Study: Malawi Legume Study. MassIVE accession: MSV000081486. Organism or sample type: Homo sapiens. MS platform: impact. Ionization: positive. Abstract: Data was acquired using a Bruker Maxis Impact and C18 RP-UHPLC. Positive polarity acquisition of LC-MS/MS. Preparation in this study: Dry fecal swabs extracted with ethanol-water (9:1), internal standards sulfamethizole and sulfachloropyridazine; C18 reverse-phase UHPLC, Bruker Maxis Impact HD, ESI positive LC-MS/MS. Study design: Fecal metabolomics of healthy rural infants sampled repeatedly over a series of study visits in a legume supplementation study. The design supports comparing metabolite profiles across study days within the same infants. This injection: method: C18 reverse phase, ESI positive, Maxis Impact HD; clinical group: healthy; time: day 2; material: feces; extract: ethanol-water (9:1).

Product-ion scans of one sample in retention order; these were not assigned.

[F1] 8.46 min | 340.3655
340.366:100, 338.119:14, 88.080:6, 125.100:4, 198.196:4, 204.075:3, 211.108:3, 338.322:3, 128.108:2, 256.127:2, 80.946:2, 208.143:2, 298.310:2, 131.053:2, 147.020:2, 283.206:2, 97.105:2, 205.013:2

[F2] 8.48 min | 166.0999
166.102:100, 124.089:92, 125.095:16, 125.076:8, 83.063:6, 107.066:5, 148.092:5, 126.069:4, 84.049:3, 150.107:3, 84.085:3, 109.079:2, 150.068:2, 125.060:2, 80.949:2, 124.040:2

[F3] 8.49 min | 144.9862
121.969:100, 104.047:16, 144.988:13, 85.044:5, 119.061:5, 129.035:4, 131.962:3, 122.977:3, 143.129:3, 100.048:3, 123.968:3

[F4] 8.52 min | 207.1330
165.116:100, 166.098:63, 150.068:24, 89.062:19, 148.086:17, 150.095:14, 189.106:12, 149.081:12, 125.072:11, 83.058:10, 166.060:8, 191.122:8, 124.087:7, 149.053:7

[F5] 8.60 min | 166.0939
124.088:100, 125.071:12, 148.087:6, 83.061:6, 107.058:6, 84.043:3, 149.100:3, 85.039:2, 121.077:2, 123.090:2, 120.083:2, 126.074:2, 139.072:2, 109.001:1, 140.032:1

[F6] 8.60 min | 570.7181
570.717:100, 568.568:24, 300.286:18, 568.409:17, 81.032:17, 282.277:16, 506.774:14, 186.130:13, 89.063:13, 487.351:13, 568.363:13, 432.194:12, 438.287:12, 563.380:12, 175.132:11, 567.381:11, 179.110:11, 215.147:11

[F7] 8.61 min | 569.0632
215.136:100, 300.289:64, 97.067:57, 205.064:57, 157.102:55, 247.825:55, 567.321:52, 165.059:51, 567.357:51, 368.931:49, 566.361:48, 554.448:45, 229.153:42, 319.121:42, 127.065:40, 256.184:40, 282.277:40, 311.302:40

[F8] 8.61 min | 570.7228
570.720:100, 81.031:45, 300.291:28, 267.109:20, 505.329:20, 568.431:19, 243.146:16, 370.368:15, 175.133:15, 244.121:15, 267.845:15, 81.072:13, 83.084:12, 553.860:12, 284.185:12, 344.909:12, 568.564:12, 154.064:11

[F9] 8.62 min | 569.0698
186.126:100, 282.279:93, 310.316:93, 89.058:90, 174.133:85, 135.107:83, 567.337:83, 273.060:81, 566.264:81, 185.113:76, 350.265:76, 566.582:76, 298.029:73, 97.063:71, 123.043:66, 336.925:66, 493.261:66, 176.134:63

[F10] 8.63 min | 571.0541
571.057:100, 81.030:16, 186.125:15, 267.176:15, 117.090:13, 175.132:12, 568.576:10, 445.277:8, 228.814:7, 569.372:7, 492.060:6, 233.181:6, 557.428:6, 197.123:6, 239.907:6, 527.354:5, 408.765:5, 525.809:5

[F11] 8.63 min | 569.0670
215.149:100, 267.181:56, 81.027:54, 165.089:47, 233.173:44, 566.568:42, 282.284:40, 186.125:38, 244.165:38, 184.890:35, 176.135:34, 271.152:34, 351.696:34, 552.486:33, 560.367:33, 90.064:32, 300.289:32, 167.035:31

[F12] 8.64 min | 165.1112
124.087:100, 148.087:30, 125.103:11, 83.059:11, 125.071:10, 120.080:9, 137.046:9, 144.117:8, 123.090:6, 147.081:6, 107.057:5, 81.033:4

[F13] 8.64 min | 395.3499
395.351:100, 158.964:13, 195.119:10, 393.186:10, 226.951:10, 322.654:9, 85.066:8, 377.331:8, 184.889:7, 152.069:7, 233.156:7, 379.370:7, 228.113:7, 266.286:6, 95.086:6, 355.016:6, 393.276:6, 123.089:5

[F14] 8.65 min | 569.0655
282.276:100, 158.967:82, 300.292:72, 310.311:65, 441.299:58, 186.125:54, 284.762:53, 565.581:53, 221.146:50, 284.810:49, 284.923:46, 439.170:46, 282.193:44, 311.314:44, 255.987:41, 433.000:41, 215.143:40, 184.977:38

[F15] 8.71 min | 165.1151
124.087:100, 165.113:68, 148.085:21, 83.060:13, 125.084:11, 107.062:9, 149.081:7, 137.084:5, 147.088:4

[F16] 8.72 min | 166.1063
124.087:100, 125.073:18, 84.049:9, 150.068:6, 83.059:5, 107.062:5, 123.092:5, 94.916:4, 148.089:4, 108.041:4, 149.080:4, 147.097:3, 124.060:3

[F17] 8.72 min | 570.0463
570.043:100, 117.092:74, 567.534:67, 105.060:59, 300.291:56, 363.177:56, 270.256:54, 215.146:52, 297.014:52, 291.224:51, 311.146:51, 552.505:49, 563.376:49, 89.058:48, 124.934:48, 186.119:48, 283.268:48, 331.208:48

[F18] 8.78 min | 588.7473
81.031:100, 299.142:62, 247.830:56, 267.177:53, 175.140:44, 244.168:41, 235.963:40, 291.215:40, 300.141:37, 115.080:34, 174.068:32, 251.181:32, 583.415:32, 267.847:31, 349.259:31, 215.148:30, 302.205:30, 409.280:29

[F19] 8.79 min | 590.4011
587.549:100, 590.402:74, 588.553:64, 117.093:18, 81.030:14, 286.865:11, 588.378:11, 233.178:8, 554.370:8, 302.215:8, 496.330:8, 175.136:7, 247.836:7, 587.431:7, 215.137:5, 588.884:5, 576.751:5, 310.316:5

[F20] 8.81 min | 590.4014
590.404:100, 587.552:99, 588.553:66, 117.092:18, 81.030:9, 175.134:6, 587.473:6, 313.200:5, 291.216:5, 118.093:5, 234.181:5, 195.969:4, 186.120:4, 504.321:4, 302.711:4, 525.357:4, 410.772:4, 561.359:4

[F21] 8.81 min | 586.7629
117.092:100, 186.126:47, 215.137:38, 184.890:34, 267.174:30, 244.166:29, 322.208:29, 299.128:29, 195.977:26, 429.283:26, 583.372:24, 104.011:23, 574.878:23, 115.072:22, 228.821:22, 347.785:22, 584.475:22, 81.034:21

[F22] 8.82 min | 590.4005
590.403:100, 587.549:99, 588.549:53, 117.090:14, 186.123:9, 215.145:8, 81.032:7, 175.134:7, 587.467:6, 273.191:5, 313.198:5, 244.167:4, 310.306:4, 516.362:4, 487.334:3, 467.309:3, 157.107:3, 267.182:3

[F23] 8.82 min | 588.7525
117.090:100, 215.145:74, 81.030:70, 244.165:61, 186.124:44, 184.890:43, 247.836:39, 273.191:37, 299.144:35, 175.134:34, 302.215:33, 233.176:32, 352.800:29, 302.717:27, 284.816:25, 527.340:24, 300.145:23, 267.093:23

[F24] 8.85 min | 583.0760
117.089:100, 262.250:73, 244.166:58, 299.143:55, 371.236:53, 297.128:43, 380.251:42, 273.170:39, 175.137:38, 280.262:38, 115.054:37, 263.957:37, 543.025:37, 184.891:36, 186.128:33, 445.291:33, 196.096:32, 272.177:32

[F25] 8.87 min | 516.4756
236.238:100, 202.901:24, 254.244:22, 425.852:20, 237.235:20, 263.964:18, 346.982:18, 83.086:15, 252.883:15, 401.855:14, 250.250:13, 427.248:13, 496.474:13, 109.105:13, 355.185:13, 149.134:12, 112.037:11, 446.825:11

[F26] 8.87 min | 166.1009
166.098:100, 124.088:83, 125.082:8, 148.087:8, 104.048:4, 107.059:4, 124.053:4, 122.072:3, 81.063:3, 147.093:2, 81.043:2, 136.102:2, 123.092:2, 123.906:2, 126.018:2

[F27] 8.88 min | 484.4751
466.467:100, 484.478:93, 467.467:43, 200.201:36, 284.291:25, 184.892:23, 267.286:19, 266.287:18, 482.894:14, 256.263:13, 466.410:13, 285.300:13, 163.007:12, 481.570:12, 465.382:12, 337.105:11, 123.036:10, 448.467:10

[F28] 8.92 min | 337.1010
337.106:100, 109.056:4, 286.211:4, 335.181:3, 151.990:3, 85.099:3, 152.144:3, 278.775:3, 335.214:3, 83.084:2, 196.212:2, 212.205:2, 81.071:2, 107.084:2, 137.060:2, 228.106:2, 283.109:2, 154.099:2

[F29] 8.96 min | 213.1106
152.010:100, 196.128:89, 173.097:76, 157.070:66, 197.111:66, 195.116:55, 179.048:47, 167.108:45

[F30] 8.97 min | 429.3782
427.309:100, 226.952:47, 90.975:28, 179.105:18, 195.105:17, 427.183:17, 188.105:15, 165.096:13, 207.135:13, 140.083:12, 341.984:12, 362.253:12, 427.144:12, 137.092:12, 192.113:12, 253.187:12, 176.976:11, 255.121:11

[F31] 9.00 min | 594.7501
184.890:100, 175.138:86, 591.401:78, 264.274:64, 295.229:46, 331.953:43, 388.847:41, 272.159:36, 291.220:36, 90.976:34, 279.162:34, 570.907:33, 165.112:32, 591.288:32, 118.099:31, 226.951:31, 299.743:31, 112.089:29

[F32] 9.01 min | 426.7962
90.976:100, 424.226:55, 226.916:54, 352.185:54, 195.130:48, 393.127:45, 425.252:42, 253.101:41, 425.156:39, 184.890:36, 425.216:36, 219.144:35, 169.047:34, 381.363:34, 394.279:33, 148.050:29, 158.937:29, 284.812:29

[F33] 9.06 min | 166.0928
124.087:100, 125.073:12, 148.091:8, 84.046:7, 108.063:4, 83.059:4, 155.844:2, 150.067:2, 85.041:2, 126.094:2, 139.114:2, 149.072:2, 123.057:1, 107.064:1

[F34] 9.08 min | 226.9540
90.976:100, 158.964:58, 209.058:9, 155.051:7, 182.886:7, 75.879:7, 187.102:7, 130.994:6, 139.989:6, 169.088:6, 125.090:5, 226.953:5, 161.954:5, 80.950:5

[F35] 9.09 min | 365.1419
365.140:100, 90.978:30, 226.957:25, 184.888:15, 322.976:11, 228.025:11, 160.079:10, 287.277:8, 115.083:8, 142.100:7, 237.109:7, 295.197:7, 121.104:7, 196.100:7, 363.236:7, 169.037:6, 253.117:6, 195.090:6

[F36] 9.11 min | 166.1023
124.087:100, 148.087:11, 125.082:6, 126.090:5, 107.060:5, 84.046:4, 137.121:2, 149.070:2, 83.060:2, 126.068:2

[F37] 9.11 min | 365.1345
365.138:100, 226.954:20, 158.965:10, 363.159:7, 184.889:7, 123.042:6, 252.870:6, 253.924:6, 298.980:6, 100.111:6, 300.823:6, 193.111:6, 240.119:6, 263.101:6, 293.122:6, 90.975:6, 185.081:5, 173.018:5

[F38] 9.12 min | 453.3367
453.332:100, 187.039:40, 188.042:16, 195.976:9, 218.921:7, 411.231:7, 80.947:7, 228.258:7, 305.140:6, 181.085:6, 226.944:5, 451.351:5, 279.060:5, 392.093:5, 128.952:5, 87.980:4, 215.918:4, 323.914:4

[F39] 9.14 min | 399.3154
184.893:100, 226.952:83, 397.153:78, 195.107:61, 284.815:59, 397.299:56, 397.346:53, 239.088:51, 382.188:51, 353.798:49, 90.967:46, 107.962:46, 186.856:42, 302.820:42, 89.061:37, 211.172:36, 230.953:34, 384.227:34

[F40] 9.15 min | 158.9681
90.977:100

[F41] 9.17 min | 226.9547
90.977:100, 158.964:62, 122.110:6, 161.971:5, 91.979:4, 187.107:4, 226.951:4, 90.949:4, 173.983:3, 184.984:3

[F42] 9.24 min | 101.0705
101.071:100, 83.083:10

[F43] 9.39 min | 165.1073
124.086:100, 148.090:14, 123.093:13, 125.071:13, 83.057:10, 150.069:10, 107.063:9, 85.042:8, 147.093:7, 124.118:7, 120.070:4, 122.078:4

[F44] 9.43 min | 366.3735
366.373:100, 152.148:30, 135.077:27, 252.884:22, 299.092:21, 82.066:16, 110.091:16, 364.158:16, 153.052:15, 133.102:15, 162.996:15, 96.057:14, 123.115:14, 250.106:14, 195.115:13, 184.888:13, 203.181:12, 221.084:12

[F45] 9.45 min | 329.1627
329.159:100, 158.965:19, 125.098:15, 124.089:14, 183.062:14, 149.061:14, 327.105:7, 327.140:7, 191.904:7, 83.009:6, 90.979:6, 123.046:6, 148.095:6, 207.058:6, 244.077:6, 195.095:6, 195.971:6, 213.088:5

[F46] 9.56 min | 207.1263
207.126:100, 165.110:26, 166.100:25, 124.088:23, 150.067:18, 148.087:17, 164.112:7, 125.078:6, 167.098:6, 165.088:5, 164.080:5

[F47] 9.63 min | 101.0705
101.071:100, 83.086:2

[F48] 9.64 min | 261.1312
261.132:100, 90.974:21, 158.966:7, 189.097:7, 202.079:6, 129.065:6, 186.108:6, 259.281:4

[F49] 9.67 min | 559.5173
559.517:100, 557.398:18, 557.294:14, 538.519:13, 556.379:13, 351.185:11, 226.957:11, 158.980:11, 556.463:10, 263.264:9, 263.235:9, 557.363:9, 557.546:8, 87.044:8, 386.983:8, 493.331:7, 557.471:7, 457.266:7

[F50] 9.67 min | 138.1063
138.103:100, 80.950:10, 93.071:9, 94.073:8, 112.012:7

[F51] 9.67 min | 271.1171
230.139:100, 160.125:18, 145.091:15, 150.113:14, 248.173:14, 146.093:14, 148.087:13, 214.066:13, 151.017:12, 173.070:10, 189.119:10, 231.120:10, 197.086:9, 228.004:9, 256.115:9, 271.118:9, 149.069:8, 181.097:8

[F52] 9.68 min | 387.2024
387.197:100, 385.259:49, 385.179:17, 385.295:12, 341.197:10, 169.033:9, 385.215:9, 191.017:8, 357.651:7, 101.066:7, 331.048:6, 256.128:6, 148.012:6, 283.159:6, 181.094:6, 184.888:5, 220.930:5, 279.136:5

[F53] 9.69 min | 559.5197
559.517:100, 515.319:38, 538.522:34, 557.290:22, 266.285:21, 557.500:18, 147.012:18, 557.385:18, 556.522:17, 226.953:16, 87.046:15, 285.307:15, 556.485:14, 557.547:12, 334.187:12, 231.059:11, 359.036:11, 390.095:11

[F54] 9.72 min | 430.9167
226.952:100, 429.285:49, 90.977:23, 158.963:18, 170.031:16, 294.945:14, 428.322:12, 205.085:10, 286.985:9, 428.392:9, 296.973:9, 164.074:9, 226.892:8, 162.966:8, 166.099:8, 375.269:8, 387.128:8, 150.100:8

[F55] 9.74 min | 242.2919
107.965:100, 90.975:46, 131.050:23, 172.982:22, 145.063:22, 172.109:20, 195.974:20, 176.030:19, 212.138:18, 183.037:16, 175.038:15, 135.094:14, 157.938:14, 186.219:14, 157.075:13

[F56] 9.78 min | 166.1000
166.099:100, 124.087:77, 107.063:6, 125.085:5, 124.053:5, 123.088:5, 150.095:4, 83.056:3, 126.089:3, 125.111:3, 84.060:2, 107.088:2, 148.077:2, 124.139:2, 96.077:2, 80.946:2, 85.038:2, 150.067:2

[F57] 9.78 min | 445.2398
445.243:100, 443.332:43, 443.231:15, 315.099:12, 223.091:9, 393.259:8, 237.155:7, 162.080:7, 428.154:7, 244.155:7, 390.298:7, 182.084:6, 267.122:6, 443.046:6, 237.112:5, 403.243:5, 443.268:5, 425.414:5

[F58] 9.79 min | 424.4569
424.453:100, 219.091:12, 378.209:11, 90.981:10, 228.233:10, 267.119:10, 138.066:10, 80.021:9, 183.215:8, 256.123:8, 209.080:8, 422.223:8, 139.066:8, 201.051:7, 223.099:7, 200.208:7, 203.033:7, 289.096:7

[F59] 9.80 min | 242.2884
242.286:100, 120.046:10, 107.968:10, 187.142:8, 203.095:8, 173.004:7, 213.939:7, 165.078:6, 213.982:6, 189.088:5, 195.968:5, 199.109:4

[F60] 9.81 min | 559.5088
559.516:100, 264.271:98, 546.531:22, 123.045:21, 252.263:17, 158.965:16, 515.330:14, 282.280:14, 556.379:13, 557.240:12, 325.129:12, 241.112:9, 457.279:9, 557.430:9, 174.953:9, 285.125:9, 135.118:9, 184.210:9
